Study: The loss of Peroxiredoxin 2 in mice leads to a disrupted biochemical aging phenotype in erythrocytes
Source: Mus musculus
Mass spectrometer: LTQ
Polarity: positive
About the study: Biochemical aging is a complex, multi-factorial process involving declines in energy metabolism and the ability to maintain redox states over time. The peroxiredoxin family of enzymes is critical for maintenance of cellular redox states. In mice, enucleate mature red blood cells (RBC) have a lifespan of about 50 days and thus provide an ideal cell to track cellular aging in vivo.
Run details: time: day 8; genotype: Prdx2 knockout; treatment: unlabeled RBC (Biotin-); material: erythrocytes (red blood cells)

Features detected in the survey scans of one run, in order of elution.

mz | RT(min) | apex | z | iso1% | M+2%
944.5 | 6.17 | 1.3e4 | - | - | -
494.1 | 6.17 | 1.1e4 | - | - | -
528.2 | 6.18 | 4.9e4 | - | - | -
405.4 | 6.18 | 3.7e4 | - | - | -
297.1 | 6.18 | 3.6e4 | - | - | -
414.2 | 6.18 | 3.1e4 | - | - | -
878.5 | 6.18 | 3.1e4 | - | - | -
294.1 | 6.18 | 2.9e4 | - | - | -
700.4 | 6.18 | 2.7e4 | - | - | -
283.1 | 6.18 | 2.6e4 | - | - | -
444.0 | 6.18 | 2.1e4 | - | - | -
477.2 | 6.18 | 2.0e4 | - | - | -
553.5 | 6.18 | 1.9e4 | - | - | -
554.5 | 6.18 | 1.5e4 | - | - | -
582.6 | 6.18 | 1.4e4 | - | - | -
159.2 | 6.18 | 1.4e4 | - | - | -
242.9 | 6.18 | 1.3e4 | - | - | -
372.3 | 6.18 | 1.3e4 | - | - | -
749.3 | 6.18 | 1.1e4 | - | - | -
132.2 | 6.18 | 8.2e3 | - | - | -
164.1 | 6.19 | 7.1e4 | - | - | -
549.5 | 6.19 | 5.5e4 | 1 | 55 | -
336.3 | 6.19 | 2.6e4 | - | - | -
387.4 | 6.19 | 2.3e4 | - | - | -
220.9 | 6.19 | 2.2e4 | - | - | -
236.1 | 6.19 | 2.1e4 | - | - | -
238.1 | 6.19 | 1.8e4 | - | - | -
918.3 | 6.19 | 1.4e4 | - | - | -
459.2 | 6.19 | 1.1e4 | - | - | -
527.3 | 6.19 | 6.3e4 | - | - | -
811.5 | 6.19 | 4.4e4 | - | - | -
192.0 | 6.19 | 4.0e4 | - | - | -
740.3 | 6.19 | 3.5e4 | - | - | -
215.1 | 6.19 | 2.7e4 | - | - | -
748.6 | 6.19 | 1.9e4 | - | - | -
364.2 | 6.19 | 1.9e4 | - | - | -
277.2 | 6.19 | 1.9e4 | - | - | -
704.5 | 6.19 | 1.8e4 | - | - | -
381.3 | 6.19 | 1.7e4 | - | - | -
717.0 | 6.19 | 1.6e4 | - | - | -
369.3 | 6.19 | 1.6e4 | - | - | -
633.0 | 6.19 | 1.5e4 | - | - | -
722.0 | 6.19 | 1.4e4 | - | - | -
687.1 | 6.19 | 1.1e4 | - | - | -
608.2 | 6.20 | 3.7e4 | - | - | -
213.0 | 6.20 | 3.0e4 | - | - | -
731.0 | 6.20 | 2.4e4 | - | - | -
836.8 | 6.20 | 2.4e4 | - | - | -
761.6 | 6.20 | 2.4e4 | - | - | -
892.4 | 6.20 | 2.4e4 | - | - | -
860.8 | 6.20 | 2.1e4 | - | - | -
902.5 | 6.20 | 2.1e4 | - | - | -
322.1 | 6.20 | 2.0e4 | - | - | -
491.5 | 6.20 | 1.9e4 | - | - | -
672.4 | 6.20 | 1.7e4 | - | - | -
263.1 | 6.20 | 1.6e4 | - | - | -
913.3 | 6.20 | 1.6e4 | - | - | -
448.2 | 6.20 | 1.4e4 | - | - | -
894.4 | 6.20 | 1.4e4 | - | - | -
838.2 | 6.20 | 1.3e4 | - | - | -
782.6 | 6.20 | 1.2e4 | - | - | -
505.4 | 6.21 | 5.7e4 | 1 | 39 | -
723.6 | 6.21 | 3.8e4 | - | - | -
381.8 | 6.21 | 3.6e4 | - | - | -
890.6 | 6.21 | 3.0e4 | - | - | -
507.3 | 6.21 | 2.7e4 | - | - | -
930.1 | 6.21 | 2.6e4 | 1 | 40 | -
797.6 | 6.21 | 2.5e4 | - | - | -
189.0 | 6.21 | 2.4e4 | - | - | -
817.7 | 6.21 | 2.1e4 | - | - | -
319.5 | 6.21 | 1.5e4 | - | - | -
669.5 | 6.21 | 1.2e4 | - | - | -
365.2 | 6.21 | 8.9e3 | - | - | -
833.9 | 6.21 | 7.0e4 | - | - | -
440.2 | 6.21 | 5.8e4 | - | - | -
810.5 | 6.21 | 4.6e4 | - | - | -
797.3 | 6.21 | 3.2e4 | - | - | -
482.1 | 6.21 | 3.1e4 | - | - | -
270.2 | 6.21 | 2.9e4 | - | - | -
772.5 | 6.21 | 2.9e4 | - | - | -
868.4 | 6.21 | 2.9e4 | - | - | -
743.5 | 6.21 | 2.7e4 | - | - | -
823.2 | 6.21 | 2.5e4 | - | - | -
460.3 | 6.21 | 2.4e4 | - | - | -
281.1 | 6.21 | 2.3e4 | - | - | -
273.1 | 6.21 | 2.3e4 | - | - | -
756.0 | 6.21 | 2.1e4 | - | - | -
370.3 | 6.21 | 1.8e4 | - | - | -
875.8 | 6.21 | 1.8e4 | - | - | -
475.3 | 6.21 | 1.7e4 | - | - | -
500.7 | 6.21 | 1.6e4 | - | - | -
628.1 | 6.21 | 1.2e4 | - | - | -
558.5 | 6.21 | 1.0e4 | - | - | -
390.4 | 6.22 | 6.5e4 | - | - | -
831.6 | 6.22 | 5.6e4 | - | - | -
300.1 | 6.22 | 3.2e4 | - | - | -
414.2 | 6.22 | 2.5e4 | - | - | -
447.1 | 6.22 | 2.4e4 | - | - | -
511.1 | 6.22 | 1.8e4 | - | - | -
509.2 | 6.22 | 1.6e4 | - | - | -
452.0 | 6.22 | 1.5e4 | - | - | -
276.4 | 6.22 | 1.1e4 | - | - | -
861.4 | 6.23 | 6.1e4 | - | - | -
862.2 | 6.23 | 5.6e4 | 1 | 85 | -
437.7 | 6.23 | 4.7e4 | - | - | -
445.3 | 6.23 | 4.2e4 | - | - | -
406.9 | 6.23 | 4.0e4 | - | - | -
726.4 | 6.23 | 3.5e4 | - | - | -
361.6 | 6.23 | 3.1e4 | - | - | -
388.0 | 6.23 | 3.1e4 | - | - | -
219.0 | 6.23 | 2.9e4 | - | - | -
916.2 | 6.23 | 2.7e4 | 1 | 53 | -
416.1 | 6.23 | 2.3e4 | - | - | -
357.2 | 6.23 | 2.3e4 | - | - | -
463.6 | 6.23 | 2.2e4 | - | - | -
451.4 | 6.23 | 2.1e4 | - | - | -
739.2 | 6.23 | 2.0e4 | - | - | -
480.0 | 6.23 | 1.8e4 | - | - | -
518.4 | 6.23 | 1.8e4 | - | - | -
839.8 | 6.23 | 1.7e4 | - | - | -
266.2 | 6.23 | 1.6e4 | - | - | -
551.2 | 6.23 | 1.6e4 | - | - | -
884.3 | 6.23 | 1.6e4 | - | - | -
873.6 | 6.23 | 1.5e4 | - | - | -
589.8 | 6.23 | 1.4e4 | - | - | -
374.1 | 6.23 | 1.4e4 | - | - | -
702.2 | 6.23 | 1.3e4 | - | - | -
684.5 | 6.23 | 1.0e4 | - | - | -
252.3 | 6.23 | 8.6e3 | - | - | -
439.1 | 6.23 | 6.9e4 | - | - | -
796.5 | 6.23 | 6.3e4 | - | - | -
360.3 | 6.23 | 4.6e4 | - | - | -
432.1 | 6.23 | 3.6e4 | - | - | -
334.0 | 6.23 | 3.4e4 | - | - | -
323.6 | 6.23 | 3.1e4 | - | - | -
498.2 | 6.23 | 3.0e4 | - | - | -
334.9 | 6.23 | 2.7e4 | - | - | -
226.3 | 6.23 | 2.6e4 | - | - | -
912.1 | 6.23 | 2.5e4 | - | - | -
363.1 | 6.23 | 2.3e4 | - | - | -
714.2 | 6.23 | 2.1e4 | - | - | -
350.2 | 6.23 | 1.9e4 | - | - | -
534.4 | 6.23 | 1.8e4 | - | - | -
602.5 | 6.23 | 1.4e4 | - | - | -
861.1 | 6.24 | 5.8e4 | - | - | -
331.9 | 6.24 | 3.4e4 | - | - | -
904.6 | 6.24 | 3.1e4 | 1 | 43 | -
741.0 | 6.24 | 2.8e4 | - | - | -
497.6 | 6.24 | 2.8e4 | - | - | -
389.4 | 6.24 | 2.7e4 | - | - | -
532.2 | 6.24 | 2.6e4 | - | - | -
306.1 | 6.24 | 2.2e4 | - | - | -
468.0 | 6.24 | 2.2e4 | - | - | -
554.0 | 6.24 | 1.9e4 | - | - | -
348.1 | 6.24 | 1.8e4 | - | - | -
686.3 | 6.24 | 1.8e4 | - | - | -
776.6 | 6.24 | 1.8e4 | - | - | -
758.0 | 6.24 | 1.7e4 | - | - | -
630.2 | 6.24 | 1.2e4 | - | - | -
899.6 | 6.24 | 1.2e4 | - | - | -
641.6 | 6.24 | 1.2e4 | - | - | -
744.5 | 6.25 | 4.3e4 | - | - | -
754.0 | 6.25 | 4.3e4 | - | - | -
450.2 | 6.25 | 3.3e4 | - | - | -
531.1 | 6.25 | 3.3e4 | - | - | -
768.4 | 6.25 | 2.1e4 | 1 | 64 | -
823.5 | 6.25 | 2.0e4 | - | - | -
575.4 | 6.25 | 2.0e4 | - | - | -
316.4 | 6.25 | 2.0e4 | - | - | -
367.3 | 6.25 | 1.9e4 | - | - | -
496.8 | 6.25 | 1.4e4 | - | - | -
523.1 | 6.25 | 1.4e4 | - | - | -
685.2 | 6.25 | 1.3e4 | - | - | -
762.5 | 6.25 | 1.3e4 | - | - | -
695.2 | 6.25 | 1.2e4 | - | - | -
617.6 | 6.25 | 1.2e4 | - | - | -
373.2 | 6.25 | 1.2e4 | - | - | -
870.8 | 6.25 | 1.1e4 | - | - | -
502.6 | 6.25 | 1.0e4 | - | - | -
826.4 | 6.26 | 4.8e4 | - | - | -
815.5 | 6.26 | 4.2e4 | - | - | -
382.2 | 6.26 | 4.2e4 | - | - | -
827.6 | 6.26 | 4.0e4 | - | - | -
520.0 | 6.26 | 4.0e4 | 1 | 44 | -
816.5 | 6.26 | 4.0e4 | - | - | -
720.4 | 6.26 | 3.4e4 | - | - | -
739.9 | 6.26 | 2.7e4 | - | - | -
535.4 | 6.26 | 1.9e4 | - | - | -
190.2 | 6.26 | 1.6e4 | - | - | -
490.2 | 6.26 | 1.5e4 | - | - | -
265.1 | 6.26 | 1.4e4 | - | - | -
779.0 | 6.26 | 1.3e4 | - | - | -
163.1 | 6.26 | 6.6e4 | - | - | -
635.5 | 6.26 | 6.2e4 | - | - | -
824.3 | 6.26 | 4.0e4 | - | - | -
719.9 | 6.26 | 3.3e4 | - | - | -
749.8 | 6.26 | 2.9e4 | - | - | -
794.4 | 6.26 | 2.4e4 | - | - | -
311.2 | 6.26 | 2.3e4 | - | - | -
317.1 | 6.26 | 2.2e4 | - | - | -
